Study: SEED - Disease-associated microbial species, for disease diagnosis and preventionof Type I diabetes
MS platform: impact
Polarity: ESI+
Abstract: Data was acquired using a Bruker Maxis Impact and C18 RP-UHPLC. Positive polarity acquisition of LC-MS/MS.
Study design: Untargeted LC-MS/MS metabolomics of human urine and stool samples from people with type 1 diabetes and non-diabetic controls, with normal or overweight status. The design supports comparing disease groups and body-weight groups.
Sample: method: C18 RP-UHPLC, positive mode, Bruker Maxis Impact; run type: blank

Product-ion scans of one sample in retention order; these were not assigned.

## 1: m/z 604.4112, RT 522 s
90.9786|167  101.0627|150  176.9774|132  261.1242|132  305.1796|208  333.2102|257  337.1146|135  365.1459|144  411.3709|124  428.2426|366  473.3075|147  601.3227|209  601.4542|1154  601.8665|174  601.9103|323  602.4406|627  604.4136|9999

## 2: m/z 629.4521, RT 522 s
90.9790|705  115.0782|9103  116.0816|937  117.0917|688  156.0986|641  173.1200|713  271.1944|768  311.1901|1121  311.2775|624  329.1975|1569  369.2342|729  387.2414|2866  389.2648|937  445.2882|2354  450.2550|1329  485.3234|745  503.3324|1081  504.3348|608  513.3542|608  561.3703|1001  603.4185|985  619.4201|1201  626.4303|9989  626.7719|664  626.9283|6759  627.3723|1153  627.4548|9999  627.9284|2626

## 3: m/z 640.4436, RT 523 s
97.0672|51  115.0781|155  305.1653|165  590.3947|76  590.9073|55  604.4089|64  637.3594|70  637.4161|311  637.5132|157  637.9297|103  638.3713|115  638.4322|266  638.9269|143  640.4431|9999

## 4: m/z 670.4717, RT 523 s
117.0940|108  640.4407|79  667.4664|193  667.5151|247  667.9075|87  668.4083|89  668.4637|149  668.9583|90  670.4718|9999

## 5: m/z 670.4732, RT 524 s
117.0925|61  175.1372|74  389.2616|56  667.4101|85  667.4563|129  667.5213|119  668.4626|68  668.5189|63  670.4733|9999

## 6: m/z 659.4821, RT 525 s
115.0781|967  117.0940|3874  157.1031|1053  157.1233|818  175.1344|1924  233.1810|967  255.1629|1138  305.1643|2549  306.1721|882  313.2079|1474  331.2183|1000  371.2517|839  389.2621|3293  390.2665|946  447.3071|3271  448.3055|754  505.3441|2110  506.3594|812  561.3763|1053  563.3903|1352  564.3970|673  621.4384|1379  626.4245|1106  655.9529|903  656.4594|3474  656.9534|1577  657.3663|828  657.4512|4116  657.5048|9999  657.9606|641  659.4891|6371

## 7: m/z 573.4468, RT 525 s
217.1120|84  257.0363|117  261.1162|79  337.1142|275  365.1420|104  411.3681|106  570.4567|222  570.8639|82  571.3912|467  571.4305|1010  571.8837|197  573.4468|9999

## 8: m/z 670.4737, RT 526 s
117.0933|54  175.1372|55  447.3052|50  667.4642|94  670.4736|9999

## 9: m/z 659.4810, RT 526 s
81.0352|619  99.0846|878  117.0938|4689  157.1056|1076  157.1250|918  175.1382|2112  186.1286|1183  233.1799|1629  255.1610|817  305.1626|2345  313.2042|2309  331.2165|1376  371.2453|736  389.2596|2912  390.2679|660  429.2903|787  447.3037|5615  448.3067|776  487.3482|655  505.3501|2973  506.3483|939  563.3926|2968  621.4307|2583  622.4366|939  626.4294|1229  655.9517|660  656.4620|2076  656.9399|918  657.5038|9999  659.4807|5283

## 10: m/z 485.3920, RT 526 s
466.4101|87  483.3584|327  485.3930|9999

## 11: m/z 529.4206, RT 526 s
526.4305|103  527.4050|769  527.8413|119  529.4199|9999

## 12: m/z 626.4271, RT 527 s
158.9732|146  415.9813|166  450.2566|247  450.7571|115  457.0043|215  478.0140|147  479.0047|219  540.0222|139  541.0231|538  559.0301|337  603.4222|453  603.9293|359  604.4312|191  622.0419|312  622.8995|166  622.9478|164  623.0466|5703  623.3745|357  623.4432|551  623.8770|261  623.9890|178  624.0508|1955  624.4305|536  624.9121|141  626.4283|9999

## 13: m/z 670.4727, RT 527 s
389.2573|54  407.2121|53  667.4475|58  670.4733|9999

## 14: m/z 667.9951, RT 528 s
117.0938|7358  157.1064|3435  175.1381|5717  186.1280|4255  233.1803|3320  255.1627|2898  313.2034|3051  331.2183|4499  389.2577|6718  447.3025|7934  505.3438|4960  563.3875|3537  621.4349|5805  664.4729|5258  665.4722|8871  665.5072|9999  666.4417|3142

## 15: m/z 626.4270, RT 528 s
457.0027|140  477.0074|166  479.0063|156  540.0162|180  541.0194|480  559.0289|201  603.4229|630  603.9219|323  604.4283|159  622.0454|300  622.9182|186  623.0471|6201  623.4278|544  623.5028|218  623.8774|286  623.9311|281  624.0492|1650  624.3678|269  624.4274|248  626.4273|9999

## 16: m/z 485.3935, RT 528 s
483.3606|429  485.3927|9999

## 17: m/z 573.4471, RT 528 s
172.1008|232  240.9250|170  257.0339|406  258.0376|185  261.1105|239  322.8777|176  337.1125|366  338.1152|297  365.1492|170  411.3752|196  460.8209|256  538.4617|163  556.4658|193  570.4081|267  570.4555|350  571.3308|232  571.4359|2785  571.8809|239  573.4474|9999

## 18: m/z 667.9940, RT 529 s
99.0826|2096  117.0940|6122  175.1384|5117  186.1271|3215  233.1801|3274  255.1628|1871  331.2138|2954  337.1134|1910  389.2614|6410  407.2120|4423  447.3013|5898  448.3087|2524  505.3452|3957  563.3914|6074  621.4330|4182  622.4379|2846  664.4775|6567  665.5036|9999  666.4559|3430

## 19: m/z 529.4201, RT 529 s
233.1241|104  338.1107|94  526.3957|178  527.4056|912  529.4199|9999

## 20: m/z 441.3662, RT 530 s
135.1235|191  315.1048|181  425.3616|264  438.3531|377  438.5141|1955  439.3650|782  439.5187|893  441.3660|9999

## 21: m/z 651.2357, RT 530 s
337.1127|9999  338.1161|2108  339.1178|307  585.4263|828  586.4300|354  648.4423|1346  648.9428|763  649.4504|739

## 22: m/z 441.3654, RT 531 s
109.1053|162  240.9269|158  287.2451|177  389.1813|275  425.3548|216  438.3550|1820  438.5122|1643  439.3608|758  439.5125|478  441.3658|9999

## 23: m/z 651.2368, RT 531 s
337.1126|9999  338.1172|2066  339.1181|347  585.4250|673  648.4404|2003  648.9431|1221  649.4488|1239

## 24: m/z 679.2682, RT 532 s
337.1117|3894  338.1140|900  365.1451|9999  366.1479|2217  675.4761|423  675.9664|1476  676.4625|1401  676.9600|436  677.4612|1535

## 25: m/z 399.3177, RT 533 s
383.3386|410  397.3379|2315  399.3177|9999

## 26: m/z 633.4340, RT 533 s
101.0628|322  158.9695|138  226.9568|312  333.2128|201  337.1196|144  447.3242|126  608.0588|309  630.4271|796  630.4705|803  630.9362|446  631.4368|4528  633.4371|9999

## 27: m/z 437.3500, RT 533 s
95.0866|459  107.0885|538  109.1045|563  119.0901|484  121.1040|434  133.1041|425  135.0817|671  135.1210|671  147.1229|442  149.0992|684  163.1134|338  177.1691|638  189.1658|434  191.1870|547  193.1642|438  199.1526|363  231.1841|434  233.1971|955  235.1744|1435  245.1930|380  287.2446|2069  303.2346|371  405.3643|367  435.2794|346  435.3913|425  437.3523|9999

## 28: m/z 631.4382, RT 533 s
90.9787|359  101.0616|556  226.9574|795  447.3368|363  597.9401|446  608.7332|460  627.9471|474  628.4680|1113  628.9171|561  629.4726|6025  629.9231|441  631.4370|9999

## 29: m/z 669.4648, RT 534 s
115.0752|90  117.0937|52  143.1093|77  186.1296|54  387.2437|57  459.3400|64  505.3470|71  619.4182|84  633.4365|81  666.4786|149  666.7644|261  666.9478|65  667.1010|346  667.4542|385  667.7613|101  667.9576|132  669.4648|9999

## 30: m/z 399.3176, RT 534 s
81.0696|517  95.0881|672  107.0906|408  147.1224|319  175.1154|643  197.1452|391  215.1467|332  383.3374|370  397.3425|567  399.3165|9999

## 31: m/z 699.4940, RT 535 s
99.0855|51  117.0947|68  175.1386|134  186.1306|51  226.9515|86  311.3022|141  349.1891|294  380.2534|72  389.2612|63  401.2357|112  447.3063|76  459.3315|175  505.3489|76  545.3834|51  585.4260|148  621.4368|67  633.4356|69  652.4274|56  663.4576|66  669.4666|279  669.9711|170  670.4547|53  696.1088|125  696.4626|381  696.7841|112  696.9669|136  697.1153|62  697.4803|643  697.7746|51  697.9815|431  699.4950|9999

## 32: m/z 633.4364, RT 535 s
101.0624|200  158.9668|263  226.9552|501  241.1251|124  333.2083|281  334.2168|134  365.1541|137  474.3187|123  568.4626|128  608.0620|441  608.3916|399  629.4765|150  629.9099|141  630.4345|1017  630.9278|616  631.4360|3230  631.8658|193  633.4366|9999

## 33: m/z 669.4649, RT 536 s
115.0769|68  143.1119|120  619.4216|66  633.4435|59  666.5085|295  666.7625|275  667.0964|366  667.4307|299  667.4648|285  667.5129|266  667.7070|57  667.7681|139  667.9644|168  669.4655|9999

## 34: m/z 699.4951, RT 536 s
117.0920|64  175.1384|83  226.9557|70  311.3006|59  349.1906|156  389.2598|71  401.2400|61  447.3029|70  505.3456|59  669.4642|123  669.9717|87  696.4684|136  696.7789|51  696.9744|88  697.4770|342  697.9744|226  699.4947|9999

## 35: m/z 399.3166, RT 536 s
95.0867|335  109.1043|618  131.0900|319  147.1149|315  159.1213|454  161.1327|486  175.1143|462  365.3314|339  383.3387|697  399.3167|9999

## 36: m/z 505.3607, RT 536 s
459.3229|286  461.3420|264  463.3632|544  464.3679|283  481.3775|245  502.3596|2060  502.8686|1466  503.3620|862  505.3614|9999

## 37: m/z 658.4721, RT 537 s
115.0780|278  305.1624|1035  387.2499|277  632.4457|295  632.9415|464  633.4499|240  655.4490|9999  655.9505|7372  656.4535|3457  656.9543|1204

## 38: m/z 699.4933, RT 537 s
117.0928|66  175.1367|70  349.1915|75  389.2608|82  447.3025|72  696.4687|69  697.4779|144  697.9787|85  699.4936|9999

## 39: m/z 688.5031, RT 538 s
115.0789|2122  117.0937|6478  157.1242|2697  175.1358|6594  186.1298|3094  233.1829|1411  255.1629|1599  313.2059|5279  331.2174|3303  371.2521|2330  389.2595|7108  390.2621|1798  445.2864|2038  447.3014|8025  448.3044|3291  505.3498|6855  506.3467|1431  563.3873|5227  564.3916|1683  621.4355|3534  622.4410|2842  655.4472|3511  655.9492|2382  666.7532|1349  679.4737|5394  684.9629|1631  685.4982|9999  685.9616|1631  686.4786|6199  686.9612|5122

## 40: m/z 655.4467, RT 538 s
87.0469|93  99.0841|65  115.0775|76  117.0938|110  133.0893|68  175.1351|70  305.1638|598  306.1712|65  311.3012|198  312.3072|64  337.0688|157  337.1120|1889  338.1155|1559  339.1173|313  387.2502|150  445.2849|75  447.3041|98  504.3252|89  563.4089|70  585.4321|134  586.4194|85  608.0641|96  619.9396|99  622.4841|80  632.4458|521  632.9487|373  633.4431|152  637.7435|126  652.0848|395  652.4305|856  652.7594|189  652.9418|300  653.0911|278  653.4487|1316  655.4476|9999
